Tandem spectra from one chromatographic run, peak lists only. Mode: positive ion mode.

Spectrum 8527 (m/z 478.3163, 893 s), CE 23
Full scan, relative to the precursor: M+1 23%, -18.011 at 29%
> moz:75.8943; RelativeIntensity:90
> moz:105.9042; RelativeIntensity:84
> moz:130.9057; RelativeIntensity:82
> moz:148.1472; RelativeIntensity:77
> moz:276.8622; RelativeIntensity:88
> moz:357.9726; RelativeIntensity:98
> moz:395.9894; RelativeIntensity:86
> moz:466.9544; RelativeIntensity:100

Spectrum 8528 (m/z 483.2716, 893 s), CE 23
> moz:61.9630; RelativeIntensity:16
> moz:107.9668; RelativeIntensity:59
> moz:150.8981; RelativeIntensity:14
> moz:173.0459; RelativeIntensity:14
> moz:177.1125; RelativeIntensity:15
> moz:209.1175; RelativeIntensity:19
> moz:358.3199; RelativeIntensity:15
> moz:399.1781; RelativeIntensity:100
> moz:467.3570; RelativeIntensity:54

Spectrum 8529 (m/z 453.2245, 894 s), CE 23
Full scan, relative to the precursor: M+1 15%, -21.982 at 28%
> moz:53.9739; RelativeIntensity:3
> moz:57.0698; RelativeIntensity:5
> moz:71.0855; RelativeIntensity:3
> moz:81.0700; RelativeIntensity:6
> moz:85.0338; RelativeIntensity:3
> moz:85.0655; RelativeIntensity:3
> moz:95.0856; RelativeIntensity:5
> moz:109.1007; RelativeIntensity:3
> moz:155.1431; RelativeIntensity:5
> moz:453.2246; RelativeIntensity:100

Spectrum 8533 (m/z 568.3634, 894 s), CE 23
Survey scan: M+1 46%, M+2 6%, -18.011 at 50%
> moz:139.8707; RelativeIntensity:55
> moz:181.8157; RelativeIntensity:45
> moz:290.0082; RelativeIntensity:49
> moz:414.3345; RelativeIntensity:51
> moz:463.4203; RelativeIntensity:48
> moz:479.7471; RelativeIntensity:45
> moz:483.2726; RelativeIntensity:100

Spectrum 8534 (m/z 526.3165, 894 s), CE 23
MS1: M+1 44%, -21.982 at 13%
> moz:107.9667; RelativeIntensity:30
> moz:129.9256; RelativeIntensity:21
> moz:143.8274; RelativeIntensity:21
> moz:171.0733; RelativeIntensity:22
> moz:188.8388; RelativeIntensity:20
> moz:295.9642; RelativeIntensity:19
> moz:327.2007; RelativeIntensity:49
> moz:441.2240; RelativeIntensity:100
> moz:475.1373; RelativeIntensity:21
> moz:493.9192; RelativeIntensity:20

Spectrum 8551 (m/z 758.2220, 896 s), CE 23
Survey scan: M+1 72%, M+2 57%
> moz:149.0449; RelativeIntensity:12
> moz:221.0840; RelativeIntensity:14
> moz:239.0955; RelativeIntensity:17
> moz:281.0506; RelativeIntensity:35
> moz:299.0616; RelativeIntensity:100
> moz:355.0696; RelativeIntensity:42
> moz:359.0287; RelativeIntensity:33
> moz:415.0366; RelativeIntensity:41
> moz:429.0887; RelativeIntensity:58
> moz:503.1067; RelativeIntensity:63

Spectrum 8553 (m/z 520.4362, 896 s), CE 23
> moz:86.0700; RelativeIntensity:95
> moz:108.1466; RelativeIntensity:76
> moz:174.0010; RelativeIntensity:88
> moz:200.8596; RelativeIntensity:78
> moz:233.7842; RelativeIntensity:94
> moz:300.0614; RelativeIntensity:100
> moz:345.9756; RelativeIntensity:86

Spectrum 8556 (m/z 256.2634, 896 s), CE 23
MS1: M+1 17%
> moz:256.1858; RelativeIntensity:1
> moz:256.2633; RelativeIntensity:100

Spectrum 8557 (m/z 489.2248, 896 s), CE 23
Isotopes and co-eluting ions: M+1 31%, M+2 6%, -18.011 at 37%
> moz:53.9148; RelativeIntensity:1
> moz:222.0616; RelativeIntensity:1
> moz:343.3794; RelativeIntensity:1
> moz:377.1877; RelativeIntensity:1
> moz:417.6512; RelativeIntensity:1
> moz:418.9978; RelativeIntensity:1
> moz:433.2499; RelativeIntensity:1
> moz:489.2249; RelativeIntensity:100

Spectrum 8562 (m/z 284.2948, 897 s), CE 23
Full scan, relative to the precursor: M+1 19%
> moz:284.2946; RelativeIntensity:100

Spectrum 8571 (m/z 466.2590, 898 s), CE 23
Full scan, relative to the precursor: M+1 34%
> moz:61.0599; RelativeIntensity:58
> moz:107.9668; RelativeIntensity:100
> moz:116.9281; RelativeIntensity:58
> moz:319.3369; RelativeIntensity:62
> moz:461.2842; RelativeIntensity:62

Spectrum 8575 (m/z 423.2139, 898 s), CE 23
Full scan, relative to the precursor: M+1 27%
> moz:89.0597; RelativeIntensity:1
> moz:120.0753; RelativeIntensity:1
> moz:133.0860; RelativeIntensity:1
> moz:156.8284; RelativeIntensity:1
> moz:321.7651; RelativeIntensity:1
> moz:423.2142; RelativeIntensity:100

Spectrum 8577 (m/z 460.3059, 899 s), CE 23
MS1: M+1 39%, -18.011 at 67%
> moz:52.9509; RelativeIntensity:98
> moz:82.0551; RelativeIntensity:97
> moz:202.0462; RelativeIntensity:100
> moz:238.2340; RelativeIntensity:93

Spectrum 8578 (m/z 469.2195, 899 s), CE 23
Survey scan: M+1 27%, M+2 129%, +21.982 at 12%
> moz:94.8797; RelativeIntensity:3
> moz:113.8690; RelativeIntensity:3
> moz:141.9601; RelativeIntensity:3
> moz:155.1440; RelativeIntensity:3
> moz:178.7870; RelativeIntensity:3
> moz:243.8928; RelativeIntensity:3
> moz:266.7638; RelativeIntensity:3
> moz:365.7527; RelativeIntensity:3
> moz:421.7656; RelativeIntensity:3
> moz:469.2193; RelativeIntensity:100

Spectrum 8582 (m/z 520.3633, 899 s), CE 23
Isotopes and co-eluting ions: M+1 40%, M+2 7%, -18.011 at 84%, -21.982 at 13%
> moz:56.8560; RelativeIntensity:66
> moz:60.5529; RelativeIntensity:71
> moz:64.8253; RelativeIntensity:66
> moz:95.4942; RelativeIntensity:69
> moz:122.6975; RelativeIntensity:64
> moz:166.9566; RelativeIntensity:63
> moz:228.4690; RelativeIntensity:64
> moz:299.0616; RelativeIntensity:100
> moz:300.0631; RelativeIntensity:77

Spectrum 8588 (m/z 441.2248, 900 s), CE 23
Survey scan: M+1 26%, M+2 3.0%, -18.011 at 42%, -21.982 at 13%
> moz:184.1674; RelativeIntensity:1
> moz:441.2246; RelativeIntensity:100

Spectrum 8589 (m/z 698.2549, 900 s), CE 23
> moz:102.1277; RelativeIntensity:94
> moz:221.0852; RelativeIntensity:53
> moz:225.0427; RelativeIntensity:23
> moz:239.0951; RelativeIntensity:81
> moz:295.1034; RelativeIntensity:100
> moz:369.1214; RelativeIntensity:54
> moz:509.4554; RelativeIntensity:61
> moz:537.4897; RelativeIntensity:32
> moz:542.1274; RelativeIntensity:22
> moz:657.2055; RelativeIntensity:22

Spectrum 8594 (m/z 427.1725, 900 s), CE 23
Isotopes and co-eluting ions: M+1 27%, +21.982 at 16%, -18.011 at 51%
> moz:173.1157; RelativeIntensity:1
> moz:284.0688; RelativeIntensity:2
> moz:427.1725; RelativeIntensity:100

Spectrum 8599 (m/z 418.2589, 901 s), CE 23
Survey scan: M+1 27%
> moz:53.0573; RelativeIntensity:85
> moz:85.9248; RelativeIntensity:96
> moz:126.0087; RelativeIntensity:100

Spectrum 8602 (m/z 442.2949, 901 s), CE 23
> moz:62.9761; RelativeIntensity:17
> moz:77.9633; RelativeIntensity:19
> moz:147.0994; RelativeIntensity:20
> moz:198.7789; RelativeIntensity:18
> moz:292.0619; RelativeIntensity:25
> moz:407.0665; RelativeIntensity:20
> moz:442.3008; RelativeIntensity:100

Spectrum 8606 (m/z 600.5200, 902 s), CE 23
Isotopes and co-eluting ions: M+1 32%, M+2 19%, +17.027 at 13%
> moz:72.0721; RelativeIntensity:97
> moz:91.9311; RelativeIntensity:95
> moz:133.0860; RelativeIntensity:100
> moz:254.1994; RelativeIntensity:74
> moz:280.9023; RelativeIntensity:90
> moz:349.9194; RelativeIntensity:77
> moz:415.2530; RelativeIntensity:98

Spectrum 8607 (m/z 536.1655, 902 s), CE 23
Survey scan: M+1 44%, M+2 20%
> moz:206.2615; RelativeIntensity:21
> moz:250.9659; RelativeIntensity:22
> moz:264.7095; RelativeIntensity:22
> moz:281.0511; RelativeIntensity:31
> moz:299.0613; RelativeIntensity:100
> moz:338.8249; RelativeIntensity:20
> moz:342.6896; RelativeIntensity:20
> moz:344.7142; RelativeIntensity:22
> moz:415.0380; RelativeIntensity:53
> moz:520.6939; RelativeIntensity:23

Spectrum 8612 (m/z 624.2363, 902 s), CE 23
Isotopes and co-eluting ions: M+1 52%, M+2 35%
> moz:104.0342; RelativeIntensity:32
> moz:149.8716; RelativeIntensity:31
> moz:221.0840; RelativeIntensity:42
> moz:250.9386; RelativeIntensity:36
> moz:295.1033; RelativeIntensity:100
> moz:403.1531; RelativeIntensity:39
> moz:458.1996; RelativeIntensity:38

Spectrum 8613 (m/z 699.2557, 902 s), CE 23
> moz:102.1277; RelativeIntensity:100
> moz:222.0867; RelativeIntensity:15
> moz:239.0947; RelativeIntensity:16
> moz:295.1024; RelativeIntensity:23
> moz:369.1205; RelativeIntensity:18
> moz:370.1236; RelativeIntensity:18
> moz:397.3305; RelativeIntensity:19
> moz:465.0019; RelativeIntensity:12
> moz:509.4557; RelativeIntensity:19
> moz:537.4869; RelativeIntensity:26

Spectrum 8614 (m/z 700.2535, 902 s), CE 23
> moz:102.1280; RelativeIntensity:100
> moz:117.1198; RelativeIntensity:34
> moz:145.8734; RelativeIntensity:29
> moz:221.0847; RelativeIntensity:43
> moz:239.0948; RelativeIntensity:34
> moz:371.1225; RelativeIntensity:31
> moz:398.2635; RelativeIntensity:29
> moz:493.9361; RelativeIntensity:39
> moz:510.4602; RelativeIntensity:56
> moz:671.3197; RelativeIntensity:33

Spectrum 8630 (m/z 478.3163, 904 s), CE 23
> moz:112.9388; RelativeIntensity:61
> moz:167.8718; RelativeIntensity:59
> moz:199.2409; RelativeIntensity:65
> moz:202.0656; RelativeIntensity:100
> moz:233.0436; RelativeIntensity:60
> moz:267.2186; RelativeIntensity:69
> moz:320.3491; RelativeIntensity:59

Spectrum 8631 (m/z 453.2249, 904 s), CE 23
> moz:57.0699; RelativeIntensity:6
> moz:81.0699; RelativeIntensity:4
> moz:95.0855; RelativeIntensity:4
> moz:109.1011; RelativeIntensity:4
> moz:127.1121; RelativeIntensity:6
> moz:139.9379; RelativeIntensity:3
> moz:155.1432; RelativeIntensity:6
> moz:183.1741; RelativeIntensity:6
> moz:336.9359; RelativeIntensity:4
> moz:453.2243; RelativeIntensity:100

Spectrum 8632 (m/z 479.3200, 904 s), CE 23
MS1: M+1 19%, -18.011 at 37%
> moz:67.9808; RelativeIntensity:98
> moz:155.1918; RelativeIntensity:100
> moz:374.8842; RelativeIntensity:95
> moz:415.7677; RelativeIntensity:97

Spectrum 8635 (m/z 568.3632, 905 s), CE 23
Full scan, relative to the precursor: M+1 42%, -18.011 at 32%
> moz:94.0228; RelativeIntensity:28
> moz:189.0903; RelativeIntensity:30
> moz:328.8050; RelativeIntensity:32
> moz:341.0687; RelativeIntensity:28
> moz:369.0939; RelativeIntensity:29
> moz:390.0834; RelativeIntensity:30
> moz:473.0568; RelativeIntensity:31
> moz:483.2726; RelativeIntensity:100

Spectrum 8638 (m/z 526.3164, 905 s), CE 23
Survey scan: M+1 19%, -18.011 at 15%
> moz:75.0653; RelativeIntensity:19
> moz:107.9671; RelativeIntensity:24
> moz:111.9347; RelativeIntensity:18
> moz:133.0859; RelativeIntensity:22
> moz:166.0099; RelativeIntensity:16
> moz:205.1010; RelativeIntensity:20
> moz:327.2014; RelativeIntensity:46
> moz:441.2239; RelativeIntensity:100
> moz:519.0860; RelativeIntensity:16

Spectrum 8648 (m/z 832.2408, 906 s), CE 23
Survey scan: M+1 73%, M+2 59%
> moz:221.0846; RelativeIntensity:12
> moz:239.0951; RelativeIntensity:20
> moz:281.0523; RelativeIntensity:11
> moz:295.1031; RelativeIntensity:5
> moz:299.0620; RelativeIntensity:26
> moz:355.0700; RelativeIntensity:100
> moz:359.0289; RelativeIntensity:9
> moz:415.0367; RelativeIntensity:12
> moz:429.0891; RelativeIntensity:13
> moz:503.1077; RelativeIntensity:7

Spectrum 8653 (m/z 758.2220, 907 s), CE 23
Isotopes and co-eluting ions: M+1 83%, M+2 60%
> moz:221.0847; RelativeIntensity:16
> moz:239.0948; RelativeIntensity:20
> moz:281.0506; RelativeIntensity:36
> moz:299.0616; RelativeIntensity:100
> moz:341.0186; RelativeIntensity:12
> moz:355.0702; RelativeIntensity:45
> moz:359.0287; RelativeIntensity:38
> moz:415.0368; RelativeIntensity:40
> moz:429.0886; RelativeIntensity:69
> moz:503.1075; RelativeIntensity:64

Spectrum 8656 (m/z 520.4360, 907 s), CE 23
> moz:113.9061; RelativeIntensity:69
> moz:150.0647; RelativeIntensity:74
> moz:299.0621; RelativeIntensity:100
> moz:303.1571; RelativeIntensity:63
> moz:495.6037; RelativeIntensity:67

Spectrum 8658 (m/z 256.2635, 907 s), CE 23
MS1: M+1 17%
> moz:256.2633; RelativeIntensity:100

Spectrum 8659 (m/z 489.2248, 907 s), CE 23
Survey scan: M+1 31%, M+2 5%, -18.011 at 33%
> moz:55.0420; RelativeIntensity:1
> moz:84.0924; RelativeIntensity:1
> moz:101.8621; RelativeIntensity:1
> moz:377.1869; RelativeIntensity:1
> moz:408.8552; RelativeIntensity:1
> moz:418.9941; RelativeIntensity:1
> moz:433.2488; RelativeIntensity:2
> moz:436.3946; RelativeIntensity:1
> moz:439.3530; RelativeIntensity:1
> moz:489.2249; RelativeIntensity:100

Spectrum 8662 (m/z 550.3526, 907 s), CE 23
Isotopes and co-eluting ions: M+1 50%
> moz:59.0361; RelativeIntensity:86
> moz:67.9420; RelativeIntensity:100
> moz:107.1330; RelativeIntensity:93
> moz:235.9790; RelativeIntensity:93
> moz:242.9061; RelativeIntensity:90
> moz:272.1461; RelativeIntensity:81
> moz:513.5026; RelativeIntensity:89

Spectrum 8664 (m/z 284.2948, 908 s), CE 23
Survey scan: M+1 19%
> moz:284.2946; RelativeIntensity:100

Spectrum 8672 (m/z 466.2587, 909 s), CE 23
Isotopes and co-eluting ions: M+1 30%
> moz:64.9013; RelativeIntensity:67
> moz:85.0789; RelativeIntensity:70
> moz:88.9414; RelativeIntensity:66
> moz:100.0824; RelativeIntensity:59
> moz:107.9668; RelativeIntensity:100
> moz:118.0128; RelativeIntensity:58
> moz:215.2322; RelativeIntensity:52
> moz:313.9516; RelativeIntensity:61
> moz:457.3134; RelativeIntensity:67

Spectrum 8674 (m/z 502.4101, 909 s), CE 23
> moz:63.0647; RelativeIntensity:24
> moz:165.8811; RelativeIntensity:29
> moz:281.0517; RelativeIntensity:36
> moz:299.0616; RelativeIntensity:100
> moz:415.0375; RelativeIntensity:89

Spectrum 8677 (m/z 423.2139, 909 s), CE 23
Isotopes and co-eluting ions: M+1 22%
> moz:89.0597; RelativeIntensity:3
> moz:95.9457; RelativeIntensity:1
> moz:98.0567; RelativeIntensity:1
> moz:133.0851; RelativeIntensity:1
> moz:145.0727; RelativeIntensity:1
> moz:228.0502; RelativeIntensity:1
> moz:423.2139; RelativeIntensity:100

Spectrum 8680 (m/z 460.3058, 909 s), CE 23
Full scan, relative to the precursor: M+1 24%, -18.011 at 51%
> moz:68.0442; RelativeIntensity:89
> moz:80.1100; RelativeIntensity:87
> moz:84.1155; RelativeIntensity:83
> moz:110.0140; RelativeIntensity:92
> moz:131.1084; RelativeIntensity:80
> moz:383.9390; RelativeIntensity:87
> moz:460.3089; RelativeIntensity:100

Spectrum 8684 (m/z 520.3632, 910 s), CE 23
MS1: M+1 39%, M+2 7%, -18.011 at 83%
> moz:102.1278; RelativeIntensity:100
> moz:106.0959; RelativeIntensity:67
> moz:162.8986; RelativeIntensity:82
> moz:166.0875; RelativeIntensity:99
> moz:169.9560; RelativeIntensity:68
> moz:188.7990; RelativeIntensity:84
> moz:212.1682; RelativeIntensity:70

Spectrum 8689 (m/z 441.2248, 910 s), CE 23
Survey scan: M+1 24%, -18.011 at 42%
> moz:441.1901; RelativeIntensity:5
> moz:441.2242; RelativeIntensity:100
> moz:441.2906; RelativeIntensity:9

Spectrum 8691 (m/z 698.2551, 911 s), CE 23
> moz:102.1278; RelativeIntensity:100
> moz:167.0556; RelativeIntensity:22
> moz:221.0842; RelativeIntensity:56
> moz:225.0429; RelativeIntensity:17
> moz:239.0946; RelativeIntensity:42
> moz:295.1033; RelativeIntensity:73
> moz:369.1228; RelativeIntensity:65
> moz:481.4227; RelativeIntensity:18
> moz:509.4550; RelativeIntensity:25
> moz:537.4880; RelativeIntensity:27

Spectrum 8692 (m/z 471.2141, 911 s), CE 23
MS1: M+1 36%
> moz:82.0283; RelativeIntensity:3
> moz:104.0763; RelativeIntensity:2
> moz:190.8871; RelativeIntensity:3
> moz:221.2247; RelativeIntensity:3
> moz:237.1326; RelativeIntensity:4
> moz:321.0076; RelativeIntensity:3
> moz:405.3222; RelativeIntensity:3
> moz:471.2139; RelativeIntensity:100

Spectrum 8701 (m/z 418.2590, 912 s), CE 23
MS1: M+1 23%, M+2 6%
> moz:144.0696; RelativeIntensity:100
> moz:185.9254; RelativeIntensity:94
> moz:251.2185; RelativeIntensity:99

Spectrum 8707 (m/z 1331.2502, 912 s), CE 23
> moz:149.1328; RelativeIntensity:100
> moz:292.1741; RelativeIntensity:47
> moz:338.3008; RelativeIntensity:51
> moz:373.5241; RelativeIntensity:47

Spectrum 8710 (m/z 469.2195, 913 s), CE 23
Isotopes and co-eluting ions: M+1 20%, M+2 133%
> moz:228.0238; RelativeIntensity:3
> moz:264.9271; RelativeIntensity:3
> moz:330.7506; RelativeIntensity:3
> moz:403.9226; RelativeIntensity:3
> moz:403.9878; RelativeIntensity:3
> moz:433.1599; RelativeIntensity:3
> moz:469.2195; RelativeIntensity:100

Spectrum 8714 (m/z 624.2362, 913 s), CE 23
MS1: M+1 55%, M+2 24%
> moz:127.8891; RelativeIntensity:47
> moz:239.0940; RelativeIntensity:75
> moz:287.7722; RelativeIntensity:64
> moz:295.1027; RelativeIntensity:75
> moz:353.7720; RelativeIntensity:53
> moz:369.1234; RelativeIntensity:100
> moz:542.1079; RelativeIntensity:71
> moz:570.3458; RelativeIntensity:48

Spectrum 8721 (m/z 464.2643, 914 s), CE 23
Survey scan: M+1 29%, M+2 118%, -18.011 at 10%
> moz:56.5407; RelativeIntensity:66
> moz:58.2809; RelativeIntensity:56
> moz:80.1337; RelativeIntensity:55
> moz:202.0658; RelativeIntensity:100
> moz:261.4466; RelativeIntensity:64
> moz:272.6264; RelativeIntensity:57
> moz:282.7413; RelativeIntensity:58
> moz:313.4884; RelativeIntensity:61
> moz:339.3310; RelativeIntensity:66

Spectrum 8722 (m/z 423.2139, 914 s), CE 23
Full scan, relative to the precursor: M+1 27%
> moz:61.6523; RelativeIntensity:84
> moz:65.4174; RelativeIntensity:87
> moz:68.1152; RelativeIntensity:97
> moz:82.8925; RelativeIntensity:100
> moz:83.8258; RelativeIntensity:81
> moz:137.2667; RelativeIntensity:95
> moz:191.2851; RelativeIntensity:90
> moz:201.9906; RelativeIntensity:84
> moz:243.2856; RelativeIntensity:92

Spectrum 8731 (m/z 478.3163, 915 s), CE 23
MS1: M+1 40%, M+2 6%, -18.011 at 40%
> moz:335.1056; RelativeIntensity:89
> moz:374.2955; RelativeIntensity:94
> moz:398.9281; RelativeIntensity:100
> moz:422.1137; RelativeIntensity:76
> moz:454.5253; RelativeIntensity:90
> moz:468.9874; RelativeIntensity:84

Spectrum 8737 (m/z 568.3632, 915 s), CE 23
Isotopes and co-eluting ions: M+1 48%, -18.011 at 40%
> moz:83.0570; RelativeIntensity:24
> moz:147.8119; RelativeIntensity:27
> moz:166.9099; RelativeIntensity:24
> moz:206.7631; RelativeIntensity:24
> moz:251.8625; RelativeIntensity:23
> moz:333.7129; RelativeIntensity:25
> moz:335.3011; RelativeIntensity:25
> moz:474.1751; RelativeIntensity:25
> moz:483.2723; RelativeIntensity:100

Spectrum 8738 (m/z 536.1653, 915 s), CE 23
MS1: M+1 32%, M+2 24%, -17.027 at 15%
> moz:95.0385; RelativeIntensity:20
> moz:95.1254; RelativeIntensity:19
> moz:115.0610; RelativeIntensity:22
> moz:192.9898; RelativeIntensity:21
> moz:281.0508; RelativeIntensity:37
> moz:299.0616; RelativeIntensity:100
> moz:415.0343; RelativeIntensity:46
> moz:503.1091; RelativeIntensity:37
> moz:532.2407; RelativeIntensity:20

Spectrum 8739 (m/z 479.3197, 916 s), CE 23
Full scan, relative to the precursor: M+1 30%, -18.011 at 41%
> moz:165.9546; RelativeIntensity:100
> moz:272.2735; RelativeIntensity:93
> moz:297.0314; RelativeIntensity:94
> moz:411.2795; RelativeIntensity:88

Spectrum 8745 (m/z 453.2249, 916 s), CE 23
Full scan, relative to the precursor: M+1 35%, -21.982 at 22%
> moz:57.0698; RelativeIntensity:4
> moz:73.9441; RelativeIntensity:3
> moz:81.0699; RelativeIntensity:5
> moz:155.1432; RelativeIntensity:5
> moz:405.0854; RelativeIntensity:3
> moz:453.2244; RelativeIntensity:100

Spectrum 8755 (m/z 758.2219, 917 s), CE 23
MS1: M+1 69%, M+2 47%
> moz:221.0845; RelativeIntensity:16
> moz:239.0949; RelativeIntensity:17
> moz:281.0509; RelativeIntensity:35
> moz:299.0616; RelativeIntensity:100
> moz:341.0168; RelativeIntensity:13
> moz:355.0699; RelativeIntensity:39
> moz:359.0281; RelativeIntensity:31
> moz:415.0365; RelativeIntensity:48
> moz:429.0884; RelativeIntensity:64
> moz:503.1071; RelativeIntensity:56

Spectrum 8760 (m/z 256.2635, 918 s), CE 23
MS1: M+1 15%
> moz:256.1857; RelativeIntensity:1
> moz:256.2633; RelativeIntensity:100

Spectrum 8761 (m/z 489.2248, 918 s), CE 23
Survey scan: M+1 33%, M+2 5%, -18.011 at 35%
> moz:52.9750; RelativeIntensity:1
> moz:55.8929; RelativeIntensity:1
> moz:60.0335; RelativeIntensity:1
> moz:69.9679; RelativeIntensity:1
> moz:202.0887; RelativeIntensity:1
> moz:316.7957; RelativeIntensity:1
> moz:377.1861; RelativeIntensity:2
> moz:400.9868; RelativeIntensity:1
> moz:433.2496; RelativeIntensity:1
> moz:489.2250; RelativeIntensity:100

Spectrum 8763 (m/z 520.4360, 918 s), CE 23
> moz:148.1666; RelativeIntensity:100
> moz:213.7889; RelativeIntensity:90
> moz:353.7275; RelativeIntensity:76
> moz:427.2479; RelativeIntensity:84
> moz:444.7692; RelativeIntensity:99

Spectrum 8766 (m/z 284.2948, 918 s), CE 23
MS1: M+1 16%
> moz:284.2946; RelativeIntensity:100

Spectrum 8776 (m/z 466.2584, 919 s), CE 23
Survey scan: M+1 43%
> moz:170.9133; RelativeIntensity:67
> moz:229.0904; RelativeIntensity:68
> moz:235.9568; RelativeIntensity:80
> moz:381.1664; RelativeIntensity:100
> moz:430.7635; RelativeIntensity:80

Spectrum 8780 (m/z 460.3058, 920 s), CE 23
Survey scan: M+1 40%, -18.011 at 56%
> moz:84.9551; RelativeIntensity:79
> moz:240.1479; RelativeIntensity:80
> moz:386.2928; RelativeIntensity:95
> moz:392.1832; RelativeIntensity:100

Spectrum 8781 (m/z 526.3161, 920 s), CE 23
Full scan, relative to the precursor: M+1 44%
> moz:77.9336; RelativeIntensity:16
> moz:111.9636; RelativeIntensity:18
> moz:133.0856; RelativeIntensity:19
> moz:209.1178; RelativeIntensity:18
> moz:222.1864; RelativeIntensity:19
> moz:327.2015; RelativeIntensity:55
> moz:441.2238; RelativeIntensity:100
> moz:480.5240; RelativeIntensity:15
> moz:523.5565; RelativeIntensity:19

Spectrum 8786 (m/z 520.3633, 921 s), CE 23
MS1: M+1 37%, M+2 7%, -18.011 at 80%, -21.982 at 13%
> moz:79.9226; RelativeIntensity:98
> moz:204.7731; RelativeIntensity:100
> moz:502.0925; RelativeIntensity:93

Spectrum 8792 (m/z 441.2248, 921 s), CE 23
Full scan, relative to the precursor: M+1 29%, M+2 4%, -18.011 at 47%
> moz:441.1906; RelativeIntensity:5
> moz:441.2244; RelativeIntensity:100
> moz:441.2970; RelativeIntensity:8

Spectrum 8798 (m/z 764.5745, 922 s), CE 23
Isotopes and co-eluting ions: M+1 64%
> moz:83.0311; RelativeIntensity:4
> moz:99.0109; RelativeIntensity:4
> moz:102.1276; RelativeIntensity:100
> moz:115.0593; RelativeIntensity:5
> moz:254.2314; RelativeIntensity:4
> moz:315.7762; RelativeIntensity:4
> moz:550.8563; RelativeIntensity:4
> moz:607.3895; RelativeIntensity:6
> moz:663.4545; RelativeIntensity:19

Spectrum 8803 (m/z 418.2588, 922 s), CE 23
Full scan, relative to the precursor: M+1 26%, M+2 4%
> moz:93.0793; RelativeIntensity:59
> moz:111.8484; RelativeIntensity:62
> moz:144.9658; RelativeIntensity:63
> moz:152.9278; RelativeIntensity:61
> moz:265.7555; RelativeIntensity:63
> moz:291.2048; RelativeIntensity:50
> moz:316.3245; RelativeIntensity:66
> moz:418.2603; RelativeIntensity:100

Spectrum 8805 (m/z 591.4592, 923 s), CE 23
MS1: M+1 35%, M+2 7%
> moz:121.8411; RelativeIntensity:1
> moz:591.4589; RelativeIntensity:100

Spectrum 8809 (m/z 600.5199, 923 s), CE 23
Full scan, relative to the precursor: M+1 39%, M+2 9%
> moz:89.0594; RelativeIntensity:89
> moz:95.8776; RelativeIntensity:98
> moz:133.0862; RelativeIntensity:98
> moz:158.1511; RelativeIntensity:85
> moz:181.9804; RelativeIntensity:82
> moz:200.9606; RelativeIntensity:92
> moz:206.9228; RelativeIntensity:100
> moz:271.9954; RelativeIntensity:86
> moz:318.0312; RelativeIntensity:85
> moz:360.9111; RelativeIntensity:94

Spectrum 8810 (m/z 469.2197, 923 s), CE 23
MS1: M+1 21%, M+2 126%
> moz:179.0206; RelativeIntensity:3
> moz:209.1866; RelativeIntensity:3
> moz:469.2192; RelativeIntensity:100

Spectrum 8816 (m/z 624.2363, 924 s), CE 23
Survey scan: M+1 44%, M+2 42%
> moz:221.0842; RelativeIntensity:100
> moz:309.0249; RelativeIntensity:80
> moz:369.1218; RelativeIntensity:89
> moz:551.6205; RelativeIntensity:88
> moz:587.8261; RelativeIntensity:87

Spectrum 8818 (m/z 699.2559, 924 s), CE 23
> moz:102.1276; RelativeIntensity:100
> moz:239.0954; RelativeIntensity:16
> moz:295.1033; RelativeIntensity:33
> moz:296.1039; RelativeIntensity:20
> moz:370.1226; RelativeIntensity:21
> moz:397.3315; RelativeIntensity:14
> moz:509.4564; RelativeIntensity:40
> moz:510.4586; RelativeIntensity:26
> moz:537.4885; RelativeIntensity:22
> moz:544.3525; RelativeIntensity:16

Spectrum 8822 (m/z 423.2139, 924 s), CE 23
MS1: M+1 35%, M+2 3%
> moz:89.0596; RelativeIntensity:2
> moz:133.0859; RelativeIntensity:2
> moz:200.8234; RelativeIntensity:1
> moz:325.6630; RelativeIntensity:1
> moz:409.3368; RelativeIntensity:1
> moz:423.2139; RelativeIntensity:100

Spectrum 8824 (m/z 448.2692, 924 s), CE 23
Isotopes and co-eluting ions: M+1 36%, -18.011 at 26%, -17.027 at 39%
> moz:181.9760; RelativeIntensity:57
> moz:274.2982; RelativeIntensity:63
> moz:295.7342; RelativeIntensity:61
> moz:326.6872; RelativeIntensity:58
> moz:430.1491; RelativeIntensity:100

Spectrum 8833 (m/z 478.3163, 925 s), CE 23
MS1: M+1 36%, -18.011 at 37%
> moz:90.3503; RelativeIntensity:100
> moz:98.9363; RelativeIntensity:99
> moz:230.6283; RelativeIntensity:87
> moz:339.2309; RelativeIntensity:79
> moz:400.5960; RelativeIntensity:84
> moz:426.8775; RelativeIntensity:87

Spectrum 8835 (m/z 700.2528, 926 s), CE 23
> moz:102.1278; RelativeIntensity:100
> moz:122.1380; RelativeIntensity:36
> moz:128.0422; RelativeIntensity:35
> moz:221.0852; RelativeIntensity:37
> moz:239.0959; RelativeIntensity:55
> moz:267.2231; RelativeIntensity:38
> moz:295.1041; RelativeIntensity:76
> moz:469.9865; RelativeIntensity:32
> moz:543.0239; RelativeIntensity:32

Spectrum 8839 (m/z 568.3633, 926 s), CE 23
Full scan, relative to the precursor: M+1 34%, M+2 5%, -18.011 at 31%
> moz:92.9954; RelativeIntensity:23
> moz:135.0708; RelativeIntensity:23
> moz:206.9256; RelativeIntensity:23
> moz:483.2723; RelativeIntensity:100

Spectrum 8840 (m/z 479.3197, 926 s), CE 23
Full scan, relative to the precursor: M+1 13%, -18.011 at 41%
> moz:83.0720; RelativeIntensity:81
> moz:109.9957; RelativeIntensity:78
> moz:133.1010; RelativeIntensity:83
> moz:139.9324; RelativeIntensity:95
> moz:220.9380; RelativeIntensity:91
> moz:241.1490; RelativeIntensity:100
> moz:386.2807; RelativeIntensity:89
> moz:399.8542; RelativeIntensity:93

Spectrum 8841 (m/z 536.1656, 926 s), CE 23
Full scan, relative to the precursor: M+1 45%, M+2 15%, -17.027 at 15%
> moz:126.8286; RelativeIntensity:17
> moz:143.8990; RelativeIntensity:17
> moz:238.9704; RelativeIntensity:17
> moz:239.0988; RelativeIntensity:16
> moz:281.0515; RelativeIntensity:33
> moz:299.0620; RelativeIntensity:100
> moz:353.1960; RelativeIntensity:19
> moz:415.0379; RelativeIntensity:26
> moz:474.7323; RelativeIntensity:20
> moz:503.1072; RelativeIntensity:35

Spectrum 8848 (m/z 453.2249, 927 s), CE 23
> moz:61.9823; RelativeIntensity:3
> moz:71.0855; RelativeIntensity:3
> moz:81.0698; RelativeIntensity:7
> moz:95.0856; RelativeIntensity:4
> moz:100.0312; RelativeIntensity:3
> moz:155.1429; RelativeIntensity:6
> moz:183.1741; RelativeIntensity:4
> moz:197.9479; RelativeIntensity:3
> moz:412.2218; RelativeIntensity:3
> moz:453.2244; RelativeIntensity:100

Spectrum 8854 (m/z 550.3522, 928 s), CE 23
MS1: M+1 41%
> moz:65.0342; RelativeIntensity:100
> moz:216.2554; RelativeIntensity:95
> moz:259.7494; RelativeIntensity:94
> moz:280.7008; RelativeIntensity:86

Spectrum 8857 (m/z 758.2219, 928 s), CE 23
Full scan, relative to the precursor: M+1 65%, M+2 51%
> moz:221.0843; RelativeIntensity:19
> moz:239.0950; RelativeIntensity:18
> moz:281.0513; RelativeIntensity:37
> moz:299.0616; RelativeIntensity:100
> moz:341.0182; RelativeIntensity:14
> moz:355.0701; RelativeIntensity:44
> moz:359.0289; RelativeIntensity:30
> moz:415.0362; RelativeIntensity:42
> moz:429.0880; RelativeIntensity:57
> moz:503.1071; RelativeIntensity:60

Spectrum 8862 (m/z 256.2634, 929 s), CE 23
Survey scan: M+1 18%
> moz:256.1855; RelativeIntensity:1
> moz:256.2632; RelativeIntensity:100

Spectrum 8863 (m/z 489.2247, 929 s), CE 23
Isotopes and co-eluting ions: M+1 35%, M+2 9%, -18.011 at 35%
> moz:100.9857; RelativeIntensity:1
> moz:202.2323; RelativeIntensity:1
> moz:256.7297; RelativeIntensity:1
> moz:377.1877; RelativeIntensity:2
> moz:392.4148; RelativeIntensity:1
> moz:400.9841; RelativeIntensity:1
> moz:418.9944; RelativeIntensity:1
> moz:433.2507; RelativeIntensity:1
> moz:443.8873; RelativeIntensity:1
> moz:489.2247; RelativeIntensity:100

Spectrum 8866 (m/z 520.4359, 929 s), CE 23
> moz:69.6441; RelativeIntensity:78
> moz:79.3535; RelativeIntensity:92
> moz:110.6818; RelativeIntensity:86
> moz:128.7708; RelativeIntensity:78
> moz:168.6152; RelativeIntensity:93
> moz:193.4116; RelativeIntensity:94
> moz:195.1944; RelativeIntensity:87
> moz:204.5499; RelativeIntensity:82
> moz:323.6104; RelativeIntensity:80
> moz:443.0536; RelativeIntensity:100

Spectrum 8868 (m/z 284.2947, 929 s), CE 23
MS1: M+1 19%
> moz:284.2946; RelativeIntensity:100

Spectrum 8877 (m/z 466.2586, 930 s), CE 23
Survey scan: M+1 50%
> moz:70.8861; RelativeIntensity:50
> moz:107.9664; RelativeIntensity:59
> moz:110.9851; RelativeIntensity:46
> moz:112.9409; RelativeIntensity:48
> moz:135.9780; RelativeIntensity:55
> moz:170.1976; RelativeIntensity:58
> moz:213.8875; RelativeIntensity:46
> moz:277.8823; RelativeIntensity:54
> moz:381.1667; RelativeIntensity:100

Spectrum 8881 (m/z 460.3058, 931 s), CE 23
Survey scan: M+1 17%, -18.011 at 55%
> moz:53.9748; RelativeIntensity:100
> moz:156.9288; RelativeIntensity:96
> moz:181.9026; RelativeIntensity:93
> moz:208.1229; RelativeIntensity:84

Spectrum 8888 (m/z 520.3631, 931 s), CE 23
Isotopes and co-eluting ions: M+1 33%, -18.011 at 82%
> moz:67.9078; RelativeIntensity:80
> moz:80.0140; RelativeIntensity:83
> moz:91.9282; RelativeIntensity:77
> moz:179.8736; RelativeIntensity:85
> moz:247.2434; RelativeIntensity:87
> moz:375.8922; RelativeIntensity:90
> moz:429.9050; RelativeIntensity:81
> moz:506.2495; RelativeIntensity:100

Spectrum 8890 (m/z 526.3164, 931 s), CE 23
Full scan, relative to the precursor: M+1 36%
> moz:56.0693; RelativeIntensity:14
> moz:93.8606; RelativeIntensity:18
> moz:107.9665; RelativeIntensity:16
> moz:133.0853; RelativeIntensity:16
> moz:174.2255; RelativeIntensity:16
> moz:327.2016; RelativeIntensity:23
> moz:337.3323; RelativeIntensity:16
> moz:365.7564; RelativeIntensity:15
> moz:441.2240; RelativeIntensity:100
> moz:450.6926; RelativeIntensity:13

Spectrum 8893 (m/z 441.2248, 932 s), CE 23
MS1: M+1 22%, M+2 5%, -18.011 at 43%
> moz:441.2243; RelativeIntensity:100
> moz:441.2977; RelativeIntensity:8

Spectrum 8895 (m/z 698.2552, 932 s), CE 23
> moz:102.1276; RelativeIntensity:100
> moz:221.0840; RelativeIntensity:34
> moz:225.0434; RelativeIntensity:20
> moz:239.0952; RelativeIntensity:39
> moz:295.1027; RelativeIntensity:39
> moz:369.1213; RelativeIntensity:36
> moz:397.3315; RelativeIntensity:20
> moz:481.4246; RelativeIntensity:20
> moz:509.4549; RelativeIntensity:25
> moz:537.4867; RelativeIntensity:32

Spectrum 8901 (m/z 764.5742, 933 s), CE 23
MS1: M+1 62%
> moz:99.0730; RelativeIntensity:5
> moz:102.1276; RelativeIntensity:100
> moz:113.0339; RelativeIntensity:5
> moz:202.0887; RelativeIntensity:8
> moz:308.2882; RelativeIntensity:4
> moz:551.3312; RelativeIntensity:5
> moz:607.3912; RelativeIntensity:12
> moz:663.4543; RelativeIntensity:16
> moz:670.1845; RelativeIntensity:5

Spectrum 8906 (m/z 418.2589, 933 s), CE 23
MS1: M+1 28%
> moz:84.0528; RelativeIntensity:85
> moz:193.0437; RelativeIntensity:97
> moz:228.0735; RelativeIntensity:92
> moz:418.2559; RelativeIntensity:100

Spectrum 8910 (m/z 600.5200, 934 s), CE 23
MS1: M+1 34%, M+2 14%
> moz:65.0842; RelativeIntensity:53
> moz:98.9845; RelativeIntensity:60
> moz:99.0921; RelativeIntensity:65
> moz:226.1483; RelativeIntensity:62
> moz:243.1389; RelativeIntensity:67
> moz:248.2830; RelativeIntensity:57
> moz:326.7832; RelativeIntensity:65
> moz:415.2533; RelativeIntensity:100

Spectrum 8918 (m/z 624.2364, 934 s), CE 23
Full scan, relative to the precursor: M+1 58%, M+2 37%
> moz:103.9485; RelativeIntensity:67
> moz:148.0150; RelativeIntensity:76
> moz:169.2093; RelativeIntensity:77
> moz:191.8325; RelativeIntensity:88
> moz:295.1030; RelativeIntensity:100
> moz:369.1229; RelativeIntensity:81
> moz:384.8041; RelativeIntensity:79
> moz:406.2284; RelativeIntensity:68

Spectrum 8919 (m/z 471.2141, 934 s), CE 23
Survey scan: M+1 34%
> moz:101.9727; RelativeIntensity:2
> moz:132.0424; RelativeIntensity:3
> moz:140.0677; RelativeIntensity:3
> moz:298.3660; RelativeIntensity:3
> moz:405.3218; RelativeIntensity:5
> moz:459.9880; RelativeIntensity:3
> moz:471.2139; RelativeIntensity:100

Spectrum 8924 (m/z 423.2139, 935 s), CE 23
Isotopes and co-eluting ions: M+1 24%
> moz:89.0597; RelativeIntensity:2
> moz:133.0858; RelativeIntensity:1
> moz:207.1768; RelativeIntensity:1
> moz:364.3556; RelativeIntensity:1
> moz:420.9561; RelativeIntensity:1
> moz:423.2138; RelativeIntensity:100

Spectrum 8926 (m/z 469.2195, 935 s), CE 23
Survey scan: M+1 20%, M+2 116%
> moz:61.9091; RelativeIntensity:3
> moz:65.0386; RelativeIntensity:2
> moz:89.9326; RelativeIntensity:2
> moz:329.8013; RelativeIntensity:3
> moz:469.2194; RelativeIntensity:100

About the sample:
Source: Homo sapiens
MS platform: Thermo Orbitrap Exploris 240
Study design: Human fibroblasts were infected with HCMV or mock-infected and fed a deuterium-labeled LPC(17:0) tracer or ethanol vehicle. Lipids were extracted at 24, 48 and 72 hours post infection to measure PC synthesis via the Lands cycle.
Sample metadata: treatment: mock infection; time: 24 hours post infection; material: cultured fibroblast cells; strain: HFF-hTERT fibroblasts; infection status: Uninfected
Study: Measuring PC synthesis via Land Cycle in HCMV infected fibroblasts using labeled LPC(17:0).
